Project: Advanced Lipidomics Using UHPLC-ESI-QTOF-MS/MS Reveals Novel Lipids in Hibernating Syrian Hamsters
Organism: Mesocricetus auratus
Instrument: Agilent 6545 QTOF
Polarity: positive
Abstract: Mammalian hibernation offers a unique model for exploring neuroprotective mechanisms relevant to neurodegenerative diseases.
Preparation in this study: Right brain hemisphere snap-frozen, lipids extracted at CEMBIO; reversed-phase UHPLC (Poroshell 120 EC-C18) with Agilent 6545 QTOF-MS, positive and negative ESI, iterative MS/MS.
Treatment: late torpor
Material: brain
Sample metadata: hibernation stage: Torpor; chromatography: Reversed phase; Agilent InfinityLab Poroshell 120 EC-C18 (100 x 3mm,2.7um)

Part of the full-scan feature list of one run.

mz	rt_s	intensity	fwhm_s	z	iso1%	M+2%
457.411	613	5.7e2	42	-	-	-
1301.756	613	5.6e2	5	-	-	-
437.352	614	3.2e3	14	-	-	-
935.605	614	2.3e3	13	1	40	-
853.513	614	8.5e2	14	-	-	-
727.582	614	8.3e2	14	-	-	-
558.435	614	8.3e2	8	-	-	-
898.498	614	8.1e2	17	-	-	-
759.636	614	7.9e2	26	-	-	-
210.197	614	5.9e2	42	-	-	-
890.638	615	3.9e3	12	1	57	28
410.324	615	2.1e3	14	-	-	-
871.671	615	2.1e3	11	1	41	-
798.540	615	1.8e3	14	-	-	-
1016.605	615	1.0e3	13	-	-	-
250.144	615	7.2e2	89	-	-	-
1579.230	615	6.6e2	6	-	-	-
872.628	615	5.9e2	10	-	-	-
361.223	615	5.7e2	36	-	-	-
792.671	616	4.1e3	12	1	55	17
1000.464	616	2.7e3	17	-	-	-
515.347	616	8.2e2	20	-	-	-
498.487	616	6.3e2	8	-	-	-
100.112	616	6.3e2	56	-	-	-
204.123	616	5.6e2	13	-	-	-
745.621	617	5.9e3	14	-	-	-
934.602	617	3.9e3	13	-	-	-
774.541	617	2.9e3	16	1	47	-
814.622	617	1.5e3	21	-	-	-
624.603	617	1.3e3	17	-	-	-
796.523	617	1.1e3	21	-	-	-
165.055	617	9.4e2	60	-	-	-
820.521	617	7.0e2	13	-	-	-
400.345	617	6.1e2	30	-	-	-
316.234	618	8.3e2	92	-	-	-
767.604	618	7.7e2	15	-	-	-
852.621	618	6.1e2	9	-	-	-
178.131	619	7.7e2	28	-	-	-
714.586	619	7.4e2	45	-	-	-
746.625	620	2.8e3	11	1	27	-
